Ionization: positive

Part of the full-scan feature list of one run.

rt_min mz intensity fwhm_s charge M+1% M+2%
0.85 527.094 6.8e3 3 - - -
0.85 708.165 6.0e3 3 1 29 -
0.85 251.084 4.8e3 6 - - -
0.85 746.110 4.7e3 3 1 34 -
0.85 510.102 4.6e3 3 - - -
0.85 203.150 4.5e3 7 - - -
0.85 464.098 2.8e4 3 1 18 3
0.85 562.065 6.1e3 3 - - -
0.86 137.079 3.7e4 2 1 5 -
0.86 204.063 2.2e4 4 1 10 -
0.86 118.066 1.6e4 4 - - -
0.86 283.024 1.6e4 6 - - -
0.86 121.065 1.4e4 4 1 9 -
0.86 683.115 5.6e3 3 1 27 -
0.86 103.054 5.5e3 4 - - -
0.86 220.026 6.4e3 3 - - -
0.86 109.065 5.4e3 3 - - -
0.86 77.039 4.5e3 4 - - -
0.87 401.101 1.8e4 3 1 19 -
0.87 250.054 6.9e3 4 - - -
0.87 220.029 6.3e3 4 - - -
0.87 117.057 5.1e3 4 - - -
0.87 376.128 4.7e3 5 1 19 -
0.87 317.998 1.2e4 4 - - -
0.87 349.986 5.4e3 5 - - -
0.87 134.117 4.7e3 18 - - -
0.88 248.149 2.0e4 7 1 14 -
0.88 327.031 1.0e4 5 - - -
0.89 236.073 1.3e4 3 - - -
0.89 273.958 4.4e3 2 - - -
0.90 351.121 4.5e3 3 - - -
0.90 170.012 4.4e3 4 - - -
0.92 132.102 4.1e4 3 - - -
0.92 216.056 3.3e4 3 - - -
0.92 189.007 1.3e4 3 - - -
0.92 301.144 5.7e3 3 - - -
0.92 319.156 4.4e3 3 - - -
0.92 86.098 3.8e4 3 1 6 -
0.92 432.240 4.5e3 2 - - -
0.92 200.077 4.4e3 3 - - -
0.95 156.041 5.7e3 23 2 16 -
0.96 236.073 1.8e4 5 - - -
0.96 203.034 5.1e3 6 - - -
0.96 118.123 4.5e3 3 - - -
0.97 176.038 1.9e4 3 - - -
0.99 319.155 2.4e4 3 - - -
0.99 385.096 5.6e3 2 - - -
1.00 301.143 3.8e4 3 1 10 -
1.00 347.149 2.8e4 3 - - -
1.00 470.185 2.1e4 3 1 16 -
1.00 399.112 1.8e4 3 1 13 -
1.00 234.065 1.1e4 4 - - -
1.00 364.140 1.0e4 3 1 15 -
1.00 300.007 8.1e3 5 - - -
1.00 454.217 8.0e3 3 - - -
1.00 331.171 5.7e3 3 1 27 18
1.00 416.259 5.5e3 3 1 28 30
1.00 488.194 5.4e3 2 - - -
1.00 317.116 5.3e3 3 - - -
1.00 232.029 5.2e3 4 - - -
1.00 286.030 4.9e3 3 - - -
1.00 318.014 4.6e3 5 - - -
1.00 421.099 4.4e3 2 - - -
1.00 200.077 1.1e4 4 1 22 16
1.00 360.180 5.9e3 4 1 18 -
1.00 348.158 5.1e3 3 - - -
1.00 462.197 4.9e3 3 2 56 -
1.00 232.026 4.8e3 5 - - -
1.01 275.090 6.9e3 5 - - -
1.02 241.980 3.3e4 2 - - -
1.02 88.952 2.5e4 1 - - -
1.02 141.001 2.2e4 1 - - -
1.02 77.039 1.7e4 1 - - -
1.02 198.940 1.4e4 1 1 14 -
1.02 194.153 1.0e4 45 - - -
1.02 231.909 9.9e3 5 - - -
1.02 91.053 8.5e3 2 - - -
1.02 259.990 6.1e3 1 - - -
1.05 267.059 5.0e3 6 - - -
1.09 127.050 9.7e3 3 - - -
1.11 189.007 1.2e4 3 - - -
1.14 236.070 2.3e4 10 - - -
1.15 130.967 1.4e4 77 - - -
1.15 139.987 4.8e3 72 - - -
1.16 158.961 7.1e3 26 - - -
1.16 154.991 5.7e3 54 - - -
1.17 141.959 2.8e4 77 - - -
1.17 276.143 8.5e3 4 1 12 -
1.18 111.010 4.4e3 75 - - -
1.19 280.092 2.6e4 6 - - -
1.19 296.063 6.8e3 6 - - -
1.19 257.975 5.8e3 6 - - -
1.22 184.002 4.9e3 37 - - -
1.25 290.087 1.0e4 4 1 12 -
1.25 257.979 5.7e3 4 - - -
1.26 136.062 1.6e4 5 - - -
1.26 165.047 7.2e3 42 - - -
1.28 348.069 5.7e3 6 1 14 -
1.28 185.114 5.5e3 20 - - -
1.30 272.936 4.9e3 13 - - -
1.30 218.148 1.1e4 2 - - -
1.31 246.132 5.4e3 3 - - -
1.32 257.975 6.2e3 5 - - -
1.40 255.945 7.7e3 26 - - -
1.40 220.023 5.4e3 22 - - -
1.41 272.933 4.6e3 11 - - -
1.42 255.942 7.3e3 4 - - -
1.46 322.054 4.9e3 7 - - -
1.47 229.152 4.8e3 5 - - -
1.47 152.056 3.2e4 6 1 7 -
1.47 306.081 1.2e4 6 - - -
1.47 353.039 8.9e3 6 - - -
1.47 220.999 6.6e3 5 - - -
1.48 257.979 6.3e3 10 - - -
1.48 284.099 5.8e3 3 - - -
1.48 559.150 1.1e4 4 1 22 6
1.49 159.027 8.9e3 6 - - -
1.50 195.963 5.0e3 13 - - -
1.50 112.006 4.7e3 72 - - -
1.52 316.054 3.2e4 1 - - -
1.52 88.952 2.3e4 1 - - -
1.52 77.038 1.6e4 1 - - -
1.52 198.939 1.4e4 1 - - -
1.52 188.919 1.2e4 2 - - -
1.52 220.875 9.5e3 3 - - -
1.52 100.112 9.4e3 2 - - -
1.52 350.831 8.0e3 1 - - -
1.52 151.035 7.5e3 52 - - -
1.53 158.027 2.8e4 78 - - -
1.53 257.975 6.5e3 3 1 20 -
1.53 218.974 4.5e3 4 - - -
1.53 255.945 8.2e3 7 - - -
1.56 236.070 3.1e4 35 - - -
1.56 185.115 5.7e3 9 - - -
1.56 110.009 2.8e4 70 - - -
1.61 279.092 6.2e3 8 - - -
1.62 218.977 4.4e3 3 - - -
1.64 257.979 6.5e3 6 - - -
1.65 218.974 4.7e3 3 - - -
1.66 173.078 3.6e4 5 - - -
1.69 255.945 7.4e3 4 - - -
1.69 279.092 5.9e3 3 - - -
1.71 220.023 7.1e3 16 - - -
1.71 159.969 1.0e4 53 - - -
1.71 203.034 9.9e3 51 - - -
1.71 257.979 6.5e3 2 - - -
1.72 79.018 7.1e3 51 - - -
1.74 273.955 1.2e4 51 - - -
1.74 255.942 7.3e3 3 - - -
1.74 118.122 9.8e3 43 - - -
1.74 290.945 8.6e3 51 - - -
1.75 128.019 2.1e4 52 - - -
1.75 187.056 5.7e3 51 - - -
1.76 160.987 1.4e4 51 - - -
1.77 375.114 1.4e4 3 1 16 -
1.77 257.979 7.0e3 8 - - -
1.77 134.117 1.2e4 8 - - -
1.77 293.075 7.0e3 4 1 15 -
1.77 291.049 6.8e3 4 - - -
1.78 137.046 1.1e4 4 - - -
1.78 275.073 8.6e3 4 - - -
1.82 294.046 7.2e3 2 2 22 -
1.82 112.051 6.6e3 2 - - -
1.83 255.945 8.2e3 12 - - -
1.83 220.026 5.4e3 2 - - -
1.83 146.060 3.9e4 3 - - -
1.83 209.093 3.8e4 3 1 12 -
1.83 136.076 1.7e4 3 - - -
1.84 174.054 1.3e4 3 1 11 -
1.84 118.065 1.1e4 2 1 9 -
1.84 167.013 8.6e3 50 - - -
1.84 94.065 8.4e3 3 - - -
1.84 139.018 6.9e3 52 - - -
1.84 120.044 5.3e3 3 - - -
1.84 272.933 4.4e3 4 - - -
1.85 184.003 6.6e3 14 - - -
1.86 185.023 6.6e3 13 - - -
1.87 334.518 7.4e3 2 - - -
1.87 338.048 5.2e3 2 - - -
1.87 388.009 4.8e3 2 2 30 -
1.87 346.034 1.8e4 2 2 22 -
1.87 542.067 1.2e4 2 1 19 -
1.87 327.058 1.2e4 2 - - -
1.87 653.111 8.9e3 2 - - -
1.87 668.037 5.9e3 2 - - -
1.88 112.050 1.4e4 2 - - -
1.88 355.036 1.4e4 2 2 25 -
1.88 285.083 1.1e4 2 - - -
1.88 387.044 6.1e3 2 - - -
1.88 556.007 5.1e3 2 - - -
1.88 133.049 4.4e3 2 - - -
1.88 286.144 2.1e4 2 - - -
1.88 136.014 2.0e4 1 - - -
1.88 369.035 1.6e4 1 - - -
1.88 354.030 1.6e4 3 2 27 -
1.88 232.016 6.7e3 2 - - -
1.88 555.999 4.5e3 3 - - -
1.89 669.104 1.3e4 2 1 26 -
1.89 323.038 1.2e4 2 - - -
1.89 236.995 9.8e3 3 - - -
